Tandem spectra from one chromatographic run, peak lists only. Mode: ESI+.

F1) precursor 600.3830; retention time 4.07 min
600.3807(100)
147.1011(24)
131.0670(13)
205.1445(12)
227.1528(10)
429.9420(9)
434.2689(9)
131.1053(9)
350.8592(9)
498.9921(9)

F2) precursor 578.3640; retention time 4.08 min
578.3610(100)
133.0832(24)
323.9868(10)
161.1158(9)
173.1161(8)
291.1890(8)
176.1776(8)
189.0957(8)
187.1098(8)
131.0720(8)

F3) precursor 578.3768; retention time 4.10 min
549.7565(100)
508.0583(98)
133.0987(95)
172.0134(93)
172.1071(93)
216.1221(88)
541.5612(86)
220.1407(84)
287.1335(79)
532.9894(77)

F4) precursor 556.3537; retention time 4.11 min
556.3502(100)
116.0830(10)
531.0609(9)
430.1105(8)
477.5286(8)
553.3418(8)
89.0616(7)
275.1604(7)
509.1216(7)
87.0782(7)

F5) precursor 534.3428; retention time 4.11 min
534.3365(100)
229.8105(10)
104.0813(10)
210.1194(10)
404.3625(9)
88.0813(9)
89.0583(9)
351.0413(9)
165.0950(8)
477.2885(8)

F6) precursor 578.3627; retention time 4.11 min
578.3682(100)
147.1084(12)
89.0673(9)
366.9905(9)
391.7115(8)
409.1311(8)
416.1828(8)
402.9004(7)
408.9167(7)
419.2412(7)

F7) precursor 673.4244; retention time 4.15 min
673.4219(100)
99.0822(16)
149.1137(16)
616.1587(16)
483.9016(14)
181.0732(14)
279.1808(14)
492.2555(14)
103.0798(13)
671.1733(13)

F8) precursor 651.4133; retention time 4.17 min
651.4106(100)
227.1503(17)
212.1468(9)
205.1523(9)
133.0862(7)
391.9964(7)
537.7490(7)
640.9038(7)
511.0734(7)
208.1507(6)

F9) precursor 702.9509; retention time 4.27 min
702.9576(100)
289.1909(32)
644.0259(24)
298.1282(23)
89.0612(22)
265.1163(18)
120.0784(18)
130.0488(18)
188.1068(17)
189.1049(17)

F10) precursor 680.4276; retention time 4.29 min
680.4305(100)
147.1010(14)
613.3829(10)
165.0943(9)
205.1408(8)
288.9280(8)
558.3693(8)
526.2709(8)
115.0759(7)
202.8793(7)

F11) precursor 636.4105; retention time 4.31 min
636.4029(100)
161.1135(17)
147.0993(15)
191.0917(15)
493.5953(13)
205.1417(11)
175.1336(10)
206.1314(10)
307.2153(10)
131.0685(9)

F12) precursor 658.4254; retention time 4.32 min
658.4199(100)
651.1066(17)
587.8803(15)
377.1157(13)
605.0593(13)
618.2136(13)
165.0971(13)
129.0893(12)
508.3392(12)
101.0958(12)

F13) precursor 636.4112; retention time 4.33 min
636.4044(100)
633.4230(14)
147.1008(12)
245.1614(11)
231.1651(11)
340.7162(11)
81.0291(11)
131.1079(11)
437.2090(11)
289.1828(11)

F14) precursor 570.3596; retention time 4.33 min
570.3553(100)
184.0711(23)
258.1359(16)
177.1118(16)
431.1792(16)
201.1287(14)
417.9944(14)
293.2199(14)
114.0903(13)
187.1288(12)

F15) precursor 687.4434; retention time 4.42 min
687.4360(100)
89.0592(23)
685.4371(20)
161.1163(17)
249.1560(16)
647.9550(16)
437.1956(16)
472.0020(15)
658.4713(15)
135.1225(15)

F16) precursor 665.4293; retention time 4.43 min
665.4214(100)
383.7826(13)
330.2041(11)
546.3404(11)
215.0919(10)
333.1623(10)
342.7798(10)
104.0795(10)
530.3821(10)
103.0733(9)

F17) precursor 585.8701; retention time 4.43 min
585.8680(100)
297.1191(50)
583.2582(42)
357.2492(31)
84.0227(30)
89.0613(27)
271.9605(27)
496.2314(27)
274.2511(26)
473.5472(24)

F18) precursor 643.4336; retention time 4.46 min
622.7206(100)
147.0915(90)
162.1154(84)
608.2486(82)
175.1283(80)
346.0073(75)
476.2021(75)
199.1065(73)
580.0930(71)
219.1542(67)

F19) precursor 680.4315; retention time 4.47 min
680.4359(100)
189.1085(12)
678.4348(11)
89.0638(10)
168.1143(10)
571.7598(10)
590.0768(10)
583.2334(9)
90.9781(8)
566.3331(8)

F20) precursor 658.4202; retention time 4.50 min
658.4114(100)
327.6800(12)
262.2172(11)
281.1783(11)
135.0984(10)
87.0416(9)
165.1181(9)
193.1118(9)
247.1816(8)
465.0769(8)

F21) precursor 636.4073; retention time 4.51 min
636.4074(100)
267.1885(16)
600.9167(12)
89.0592(12)
214.8443(11)
441.2071(10)
354.0144(10)
537.7968(9)
206.1409(9)
348.8101(9)

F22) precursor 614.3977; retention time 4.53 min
614.3900(100)
325.2152(14)
221.1367(12)
612.7213(12)
101.0513(11)
383.1606(9)
295.6962(8)
393.2836(8)
452.2050(8)
483.2765(8)

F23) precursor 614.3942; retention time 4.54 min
614.3881(100)
145.1235(15)
501.6746(12)
157.1048(11)
449.1111(10)
599.2477(9)
115.1105(9)
579.3602(8)
103.0732(8)
429.1213(8)

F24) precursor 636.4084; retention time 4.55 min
636.4136(100)
420.2825(14)
578.1226(13)
425.2625(12)
634.3940(12)
169.0978(12)
203.1712(11)
551.0879(11)
190.1480(10)
595.2017(10)

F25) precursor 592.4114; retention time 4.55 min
590.8924(100)
184.0700(72)
145.1031(68)
145.0866(59)
331.1772(59)
473.1630(56)
549.8834(56)
89.0597(47)
381.2030(44)
529.4017(44)

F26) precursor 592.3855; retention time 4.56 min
592.3773(100)
310.8575(16)
185.0732(15)
589.3727(15)
89.0607(14)
101.0989(13)
367.1518(13)
480.0312(12)
184.0719(12)
278.9442(11)

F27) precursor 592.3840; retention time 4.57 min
592.3787(100)
299.1435(18)
351.2350(12)
463.1802(11)
590.2125(11)
99.0798(9)
115.0791(9)
422.2526(8)
590.4207(8)
147.0959(8)

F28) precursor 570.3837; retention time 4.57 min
184.0734(100)
145.1235(98)
175.0952(96)
292.2417(84)
262.1504(82)
278.1737(82)
89.0616(78)
147.0957(78)
358.8765(78)
519.6686(76)

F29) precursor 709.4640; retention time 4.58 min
709.4542(100)
193.1384(13)
666.0439(13)
87.0808(11)
369.1263(10)
605.1172(9)
365.1296(9)
115.1117(9)
612.4152(9)
184.0819(8)

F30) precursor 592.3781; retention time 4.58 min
592.3776(100)
103.0759(16)
216.1406(12)
584.6220(12)
177.1122(11)
381.3723(11)
190.1364(10)
184.0703(10)
439.9395(8)
484.9505(8)

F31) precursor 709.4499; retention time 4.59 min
709.4506(100)
89.0616(18)
376.1549(17)
584.3151(17)
705.9355(13)
672.9341(12)
213.1096(11)
350.9696(11)
521.6208(11)
609.1330(11)

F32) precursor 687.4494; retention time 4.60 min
299.1336(100)
274.1545(79)
639.2037(71)
101.0602(65)
177.1150(63)
191.1256(62)
612.3927(57)
523.6447(50)
365.1868(49)
683.9082(49)

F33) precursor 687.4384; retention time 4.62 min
482.5480(100)
213.1353(82)
684.3314(80)
684.9739(80)
232.1767(74)
299.1377(67)
675.6733(57)
684.1385(56)
187.0814(54)
164.1120(52)

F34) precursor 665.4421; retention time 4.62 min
662.9662(100)
576.1271(57)
145.1261(56)
343.0126(56)
179.1212(49)
584.9464(49)
251.8008(48)
662.3961(48)
145.0811(45)
358.9993(43)

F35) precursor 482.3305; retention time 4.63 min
341.3058(100)
139.1148(13)
123.1118(10)
352.0648(9)
343.3109(8)
416.0870(8)
421.1925(8)
235.0832(8)
267.2717(8)
277.1745(8)

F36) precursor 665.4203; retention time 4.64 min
665.4301(100)
335.1312(12)
655.4108(12)
203.0864(11)
441.2446(11)
603.1498(11)
320.7543(9)
395.1057(9)
615.0153(8)
663.4413(8)

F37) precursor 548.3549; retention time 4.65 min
548.3521(100)
546.3555(14)
205.1450(10)
226.9542(9)
341.3064(9)
85.0668(8)
260.8078(8)
305.0156(8)
388.2448(8)
516.3065(8)

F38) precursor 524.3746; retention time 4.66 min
184.0710(100)
524.3765(36)
465.2314(28)
445.1450(16)
175.1595(13)
394.3224(11)
500.2981(11)
506.3557(11)
175.1035(11)
306.1427(10)

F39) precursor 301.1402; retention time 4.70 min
301.1423(100)
149.1344(19)
153.1322(17)
248.2365(15)
143.1061(15)
297.8949(14)
265.2321(14)
265.2527(13)
81.0684(12)
257.1012(12)

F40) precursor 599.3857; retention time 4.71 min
599.3820(100)
341.3057(32)
313.1521(14)
162.1183(13)
557.2007(13)
597.3630(12)
319.2193(10)
581.2433(10)
133.0878(9)
344.8855(9)

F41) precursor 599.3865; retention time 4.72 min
599.3856(100)
341.3018(30)
314.1567(17)
313.1580(16)
435.2141(15)
89.0607(13)
286.9552(9)
479.3127(8)
584.3124(8)
264.0987(8)

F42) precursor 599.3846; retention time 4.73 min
599.3877(100)
341.2984(18)
134.0275(14)
313.1527(13)
314.1562(12)
335.0829(12)
412.3207(11)
597.7166(11)
171.1174(10)
85.1000(10)

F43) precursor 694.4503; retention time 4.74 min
694.4437(100)
184.0714(15)
508.9276(14)
89.0611(12)
385.2224(11)
289.9862(11)
520.2889(11)
422.8819(10)
656.5089(10)
418.4950(10)

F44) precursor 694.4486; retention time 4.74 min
694.4464(100)
203.1627(8)
265.1622(8)
453.3115(7)
211.1673(7)
305.2272(6)
416.7149(6)
225.1884(6)
351.8908(6)
689.4948(6)

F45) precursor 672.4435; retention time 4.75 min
672.4371(100)
184.0791(14)
535.3085(14)
164.9284(13)
216.1373(12)
377.9563(12)
107.9692(12)
670.9151(12)
556.1760(10)
160.1421(10)

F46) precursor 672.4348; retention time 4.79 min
672.4338(100)
80.9471(23)
571.6288(18)
645.3050(17)
495.9934(17)
632.6528(15)
632.2476(14)
165.0840(14)
669.9598(14)
470.6698(14)

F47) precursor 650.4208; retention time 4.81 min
650.4206(100)
387.2433(11)
416.7688(10)
635.3918(10)
516.2098(9)
586.3066(9)
225.0355(9)
453.7763(9)
479.2215(9)
611.4298(9)

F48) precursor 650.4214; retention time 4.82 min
650.4187(100)
133.0842(17)
379.2145(12)
586.6716(12)
115.1150(11)
175.0926(10)
219.1434(9)
392.0296(9)
467.2081(9)
437.9432(9)

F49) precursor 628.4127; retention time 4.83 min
101.0988(100)
343.2276(55)
509.2008(55)
213.1108(49)
615.5588(48)
147.0950(44)
314.9272(42)
566.6269(42)
556.3139(40)
175.1324(39)

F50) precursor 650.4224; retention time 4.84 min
650.4189(100)
172.9900(14)
479.2996(14)
559.3977(14)
241.1087(13)
409.1659(13)
205.1377(12)
611.3759(10)
197.0767(10)
438.7986(10)

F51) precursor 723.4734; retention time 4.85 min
723.4752(100)
635.5980(19)
571.0991(15)
184.0712(15)
269.0966(15)
147.1040(14)
721.5150(14)
219.1595(13)
103.0749(13)
494.9864(13)

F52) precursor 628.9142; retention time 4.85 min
628.9105(100)
103.0752(31)
626.4342(20)
591.3179(17)
554.1299(14)
302.7010(13)
627.0610(12)
511.0851(12)
253.2191(11)
466.3633(11)

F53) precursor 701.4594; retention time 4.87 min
701.4551(100)
699.4494(12)
101.0576(10)
129.0967(7)
454.7582(6)
657.2599(6)
644.0112(6)
87.0435(6)
505.3753(6)
374.9218(5)

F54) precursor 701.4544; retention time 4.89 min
701.4542(100)
699.4693(25)
159.1398(24)
699.7719(15)
299.2478(13)
669.1260(13)
421.2218(12)
650.1282(12)
645.1710(12)
462.8601(11)

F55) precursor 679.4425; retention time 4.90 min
679.4418(100)
161.1156(16)
677.4641(16)
672.4368(16)
602.1234(13)
326.1882(13)
353.2914(12)
469.1781(12)
638.8044(12)
524.6608(12)

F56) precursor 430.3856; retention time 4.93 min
311.2906(100)
430.3907(83)
209.0870(10)
210.1140(10)
367.3260(9)
427.0077(9)
414.2799(8)
125.0298(7)
313.3228(7)
278.8993(7)

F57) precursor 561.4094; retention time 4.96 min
561.4088(100)
558.3505(35)
559.3949(35)
147.0995(25)
558.0231(22)
115.1115(19)
161.1154(18)
521.2751(15)
559.3522(14)
87.0818(13)

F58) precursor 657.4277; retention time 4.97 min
657.4266(100)
311.2964(10)
159.1333(9)
514.5864(9)
535.2930(9)
655.3933(9)
293.1340(8)
406.1619(8)
178.1207(8)
426.7814(8)

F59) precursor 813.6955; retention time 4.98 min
184.0725(100)
813.6926(15)
87.0427(7)
751.0523(6)
309.7558(6)
156.9812(5)
343.8987(5)
771.0325(5)
345.9749(5)
279.2105(5)

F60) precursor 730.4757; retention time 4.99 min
730.4723(100)
235.1598(11)
728.0033(11)
184.0658(9)
104.0760(8)
204.1683(8)
571.6558(8)
659.4175(8)
333.1966(7)
415.8418(7)

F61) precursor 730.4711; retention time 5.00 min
730.4753(100)
728.0043(14)
728.4949(12)
184.0743(12)
79.0538(11)
244.1554(9)
328.3918(9)
727.4437(9)
219.1801(8)
663.4701(8)

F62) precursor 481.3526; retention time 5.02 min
481.3507(100)
465.3571(29)
339.2524(28)
449.3706(17)
479.3436(14)
415.3330(12)
315.2070(11)
347.2469(11)
463.2815(10)
212.9659(10)

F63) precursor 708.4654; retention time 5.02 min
708.4661(100)
101.0922(18)
706.5305(18)
551.3474(13)
187.1054(12)
443.1269(11)
320.0948(11)
471.3374(11)
673.2688(11)
630.0851(10)

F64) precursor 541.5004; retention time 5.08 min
541.5001(100)
311.3096(14)
410.7622(14)
173.1526(12)
311.1937(10)
523.3570(10)
183.1423(9)
523.4407(9)
89.0629(9)
121.1008(9)

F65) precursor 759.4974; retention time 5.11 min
759.5010(100)
691.2568(14)
271.1261(14)
184.0775(13)
461.5563(13)
266.1733(12)
413.7760(11)
672.4247(11)
724.4116(11)
721.2744(11)

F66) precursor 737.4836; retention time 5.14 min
737.4779(100)
407.3558(14)
488.3790(14)
189.1514(13)
735.4968(12)
299.1485(12)
734.7675(12)
529.9051(11)
685.4928(11)
221.1665(11)

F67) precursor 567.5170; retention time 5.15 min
567.5222(100)
329.1594(13)
565.5717(13)
549.5146(13)
309.3308(10)
351.7131(10)
311.1203(9)
162.9068(7)
373.2096(7)
549.4072(6)

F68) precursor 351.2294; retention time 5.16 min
351.2310(100)
185.0097(28)
199.0081(14)
261.0794(14)
331.3057(11)
90.0486(11)
349.2704(10)
309.1377(9)
103.0574(9)
257.0752(9)

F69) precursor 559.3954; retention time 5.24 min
559.3969(100)
557.3766(63)
339.2549(20)
543.4095(17)
166.1301(12)
375.2479(11)
263.2198(11)
291.2328(10)
387.3390(10)
297.1786(10)

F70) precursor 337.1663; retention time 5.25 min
337.1664(100)
225.0408(27)
165.0196(13)
205.0163(13)
155.0158(13)
153.0199(12)
213.0413(12)
171.0300(11)
182.9969(11)
174.9893(10)

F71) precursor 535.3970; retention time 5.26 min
535.3965(100)
339.2502(67)
340.2529(23)
533.3800(19)
533.3140(8)
319.2215(5)
221.0816(4)
403.3611(4)
407.3108(4)
503.3984(4)

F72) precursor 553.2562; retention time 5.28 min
553.2546(100)
550.6302(25)
473.3195(7)
420.1978(7)
534.4365(7)
519.4044(6)
375.3282(6)
551.3566(6)
89.0591(6)
141.0879(6)

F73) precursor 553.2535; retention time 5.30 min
550.6313(100)
551.4380(34)
551.6342(31)
553.2494(29)
527.3052(17)
127.1055(16)
520.4056(15)
177.1626(14)
249.2245(14)
357.0978(13)

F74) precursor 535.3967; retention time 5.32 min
535.3975(100)
339.2485(45)
533.3892(23)
340.2553(20)
283.1892(15)
483.3842(14)
532.3624(13)
391.3705(13)
223.1705(12)
503.4102(12)

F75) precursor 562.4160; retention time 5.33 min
562.4145(100)
559.4022(78)
282.2791(34)
310.3109(33)
337.2301(26)
327.3423(24)
309.3279(22)
559.5259(22)
339.2489(21)
560.4005(21)

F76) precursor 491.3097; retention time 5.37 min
489.3529(100)
475.3721(53)
491.3068(35)
277.1782(21)
246.1537(18)
455.3384(17)
267.1356(14)
375.2920(14)
355.3055(13)
455.2995(13)

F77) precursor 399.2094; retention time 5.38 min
399.2106(100)
156.1368(15)
397.2790(13)
83.0868(10)
378.7723(10)
335.3348(9)
243.1381(9)
299.1641(9)
213.0482(8)
245.2247(8)

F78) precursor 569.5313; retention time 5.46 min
569.5325(100)
407.3203(15)
566.5687(13)
567.4435(12)
311.3138(12)
551.5148(11)
83.0853(11)
341.2563(11)
534.3239(9)
550.4577(9)

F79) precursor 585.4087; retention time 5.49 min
361.2312(100)
585.4120(90)
362.2345(20)
583.3904(11)
363.2372(5)
339.2482(4)
159.0630(2)
303.1515(2)

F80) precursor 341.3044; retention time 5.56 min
341.3085(100)
322.2183(15)
81.0687(12)
153.1377(11)
137.1293(10)
285.2741(9)
233.1239(9)
113.1304(8)
123.1127(8)
226.1497(8)

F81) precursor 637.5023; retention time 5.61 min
637.4962(100)
635.4841(34)
634.4865(25)
590.3814(17)
599.3851(12)
452.2762(9)
267.1267(9)
533.2963(9)
602.3239(9)
184.8910(9)

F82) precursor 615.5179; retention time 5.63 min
613.4379(100)
299.2612(59)
337.2400(37)
339.2481(33)
281.2529(32)
335.2240(31)
612.4194(30)
295.2302(29)
338.2376(29)
97.1041(22)

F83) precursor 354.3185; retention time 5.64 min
331.3031(100)
354.3184(42)
313.2915(24)
202.8703(8)
349.3049(8)
322.2013(8)
332.3123(8)
77.0043(7)
159.1176(7)
295.2865(6)

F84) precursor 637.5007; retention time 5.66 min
637.5000(100)
635.4742(11)
279.1685(6)
363.1616(5)
610.3887(4)
635.2918(4)
119.0824(4)
634.1577(4)
560.3052(4)
592.3801(4)

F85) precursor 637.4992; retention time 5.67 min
637.5020(100)
635.5003(23)
634.4666(17)
634.4113(15)
572.3541(8)
627.8325(7)
192.1107(7)
409.0616(7)
505.2362(6)
242.8442(6)

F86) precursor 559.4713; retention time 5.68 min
559.4747(100)
557.4565(45)
283.1893(30)
95.0864(29)
541.4650(19)
237.1765(18)
121.1014(15)
495.3282(13)
557.3816(13)
286.1968(12)

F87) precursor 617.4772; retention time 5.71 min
617.4775(100)
615.4601(70)
540.0043(5)
614.4469(4)
337.2296(4)
339.2575(3)
335.2204(2)
340.2621(2)
477.9856(2)
455.9853(2)

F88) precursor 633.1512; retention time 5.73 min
633.1489(100)
631.4470(7)
373.1005(7)
223.0619(7)
372.1065(6)
357.0712(5)
224.0596(4)
355.0737(4)
315.1568(4)
630.7529(4)

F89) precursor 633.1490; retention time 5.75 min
633.1491(100)
631.4525(81)
357.0625(37)
630.2386(24)
631.3234(20)
332.1035(20)
630.4901(18)
331.1031(17)
353.2261(15)
373.0761(14)

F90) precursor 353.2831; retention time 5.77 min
353.2834(100)
313.2894(11)
147.0868(8)
89.0421(6)
230.1345(6)
283.2530(6)
317.2799(6)
139.0373(5)
300.1365(5)
351.2191(5)

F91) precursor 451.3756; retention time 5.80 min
451.3763(100)
359.7535(9)
449.3271(9)
449.2916(7)
431.1943(7)
417.3337(7)
235.0271(6)
324.3055(6)
381.3014(6)
431.3429(6)

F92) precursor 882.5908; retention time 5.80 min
882.5950(100)
451.3676(12)
720.5197(9)
184.0708(7)
617.4769(7)
90.0669(6)
714.1826(5)
543.3965(5)
551.3615(5)
239.0791(5)

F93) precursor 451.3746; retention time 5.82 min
451.3734(100)
417.3677(8)
449.2755(5)
449.3918(5)
397.3583(5)
449.3554(5)
382.3448(4)
436.4038(4)
138.1229(4)
350.2663(4)

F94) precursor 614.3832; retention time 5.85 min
339.2493(100)
337.2321(98)
138.0545(96)
520.5034(68)
264.2686(67)
168.0644(47)
204.0858(33)
521.5062(32)
366.1313(27)
299.2619(26)

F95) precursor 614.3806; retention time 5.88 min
337.2325(100)
264.2686(50)
339.2478(42)
168.0669(42)
279.2300(32)
138.0547(31)
204.0870(29)
520.5132(27)
611.4372(25)
612.4276(24)

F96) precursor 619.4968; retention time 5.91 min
619.4915(100)
617.4756(52)
339.2490(36)
340.2524(6)
540.0038(5)
337.2335(5)
558.0160(2)
477.9851(2)
616.4448(2)
455.9801(2)

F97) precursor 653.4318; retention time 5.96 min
391.1995(100)
393.1956(39)
653.4279(38)
373.1894(36)
392.2011(29)
375.1826(15)
389.1777(10)
651.4291(10)
281.2557(9)
371.1703(8)

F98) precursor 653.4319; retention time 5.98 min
391.1994(100)
653.4288(37)
373.1867(28)
392.2006(27)
393.2005(22)
621.4461(12)
371.1722(11)
395.2018(9)
375.1811(9)
390.1904(7)

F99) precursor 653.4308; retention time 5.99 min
391.1962(100)
653.4302(50)
392.2018(35)
393.1926(32)
373.1852(17)
389.1831(14)
299.2627(10)
619.4286(10)
457.3515(10)
579.4985(8)

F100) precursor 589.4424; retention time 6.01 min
589.4415(100)
587.5531(39)
340.1930(8)
457.3750(8)
121.1022(7)
575.4289(7)
137.1311(7)
550.4037(7)
287.1783(7)
120.0922(7)

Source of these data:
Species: Homo sapiens
Mass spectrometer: maXis
Study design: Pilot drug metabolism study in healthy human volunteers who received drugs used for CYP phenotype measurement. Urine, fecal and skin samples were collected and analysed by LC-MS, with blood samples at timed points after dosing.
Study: DrugMetabolism
MassIVE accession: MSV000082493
